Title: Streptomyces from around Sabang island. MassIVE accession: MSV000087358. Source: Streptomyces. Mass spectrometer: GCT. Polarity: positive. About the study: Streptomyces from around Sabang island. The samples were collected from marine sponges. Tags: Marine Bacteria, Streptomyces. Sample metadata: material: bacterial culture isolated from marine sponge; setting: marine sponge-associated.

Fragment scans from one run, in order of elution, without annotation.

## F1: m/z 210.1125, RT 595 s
91.050 91
92.053 15
107.049 15
114.087 17
115.053 55
119.046 100
121.063 28
138.126 15
140.051 13
151.077 72

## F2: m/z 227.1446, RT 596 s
86.057 24
94.057 19
98.044 35
113.069 22
114.076 100
124.109 20
136.110 65
143.083 15
153.139 36
227.142 29

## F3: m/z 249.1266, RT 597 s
91.049 49
103.049 70
104.049 40
105.062 40
114.036 47
118.066 60
120.078 100
128.046 34
130.064 89
131.058 36

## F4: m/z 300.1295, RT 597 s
105.070 6
107.058 4
167.063 5
182.084 9
255.111 55
256.115 10
265.087 4
283.105 100
284.117 11
300.133 90

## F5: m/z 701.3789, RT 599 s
249.122 21
250.126 6
359.180 8
359.685 6
472.240 5
472.746 3
475.252 100
476.254 29
477.245 7

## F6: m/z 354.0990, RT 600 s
113.025 57
147.093 100
292.098 70
312.076 30
319.054 43
321.082 34
322.091 40
336.107 40
338.131 42
352.199 37

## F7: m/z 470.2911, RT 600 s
113.060 34
114.050 100
130.067 42
153.145 43
227.131 28
301.110 25
361.166 32
368.186 71
389.177 27
468.192 30

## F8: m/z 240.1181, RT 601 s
103.048 11
105.069 55
127.053 17
128.048 22
145.066 16
146.059 11
153.061 11
154.065 100
155.065 36
181.079 32

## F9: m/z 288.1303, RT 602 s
91.049 42
103.053 8
119.047 31
120.044 7
130.064 100
131.066 10
136.044 5
151.075 35
168.101 4
269.108 5

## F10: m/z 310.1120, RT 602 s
91.048 76
105.070 66
119.055 48
132.054 42
147.081 54
275.098 42
291.127 52
292.142 61
301.106 68
308.136 100

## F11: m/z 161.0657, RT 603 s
91.050 38
103.066 17
105.066 100
115.052 35
117.061 49
118.061 94
119.063 21
120.068 22
144.042 28
145.059 23

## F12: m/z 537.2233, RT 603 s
310.115 100
311.114 30
312.097 18
313.102 5
329.100 18
330.104 4
347.113 6
